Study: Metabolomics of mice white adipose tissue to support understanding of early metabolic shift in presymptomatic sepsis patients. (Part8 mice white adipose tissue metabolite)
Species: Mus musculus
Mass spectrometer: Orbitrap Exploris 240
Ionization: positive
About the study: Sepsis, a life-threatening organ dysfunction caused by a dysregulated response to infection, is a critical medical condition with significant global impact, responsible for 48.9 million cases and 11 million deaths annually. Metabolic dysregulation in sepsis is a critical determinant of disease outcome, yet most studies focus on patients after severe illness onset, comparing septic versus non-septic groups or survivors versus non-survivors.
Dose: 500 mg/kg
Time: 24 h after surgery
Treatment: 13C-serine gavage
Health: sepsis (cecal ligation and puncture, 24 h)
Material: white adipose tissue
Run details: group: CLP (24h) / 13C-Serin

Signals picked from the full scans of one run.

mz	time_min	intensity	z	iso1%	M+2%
207.174	8.97	1.8e5	-	-	-
221.154	8.97	1.0e5	-	-	-
146.974	8.97	1.0e5	-	-	-
335.165	8.97	8.8e4	-	-	-
376.297	8.97	8.6e4	-	-	-
233.211	8.98	4.8e5	-	-	-
181.049	8.98	4.7e5	-	-	-
317.115	8.98	3.7e5	-	-	-
359.291	8.98	3.1e5	-	-	-
330.210	8.98	1.5e5	-	-	-
361.327	8.98	1.2e5	-	-	-
413.266	8.98	9.5e4	-	-	-
565.354	8.98	9.1e4	-	-	-
517.778	8.98	8.8e4	-	-	-
332.331	8.99	3.2e5	-	-	-
258.279	8.99	1.2e5	-	-	-
217.068	8.99	1.1e5	-	-	-
711.505	8.99	8.6e4	-	-	-
129.055	9.00	3.8e5	-	-	-
217.143	9.00	2.8e5	-	-	-
281.173	9.00	2.6e5	-	-	-
116.071	9.00	1.2e5	-	-	-
372.892	9.00	8.8e4	-	-	-
399.235	9.02	6.6e5	1	22	-
359.243	9.02	3.1e5	-	-	-
277.237	9.02	3.0e5	-	-	-
87.084	9.02	2.1e5	-	-	-
394.280	9.02	1.1e5	-	-	-
189.978	9.02	1.1e5	-	-	-
660.485	9.02	7.3e4	-	-	-
226.217	9.03	1.0e5	-	-	-
296.258	9.03	9.2e4	-	-	-
285.242	9.04	8.8e5	1	20	-
293.209	9.04	1.9e5	-	-	-
121.101	9.04	7.6e4	-	-	-
253.143	9.05	1.4e5	-	-	-
543.340	9.05	1.0e5	-	-	-
282.279	9.05	8.4e4	-	-	-
275.222	9.06	7.9e5	-	-	-
163.112	9.06	3.0e5	-	-	-
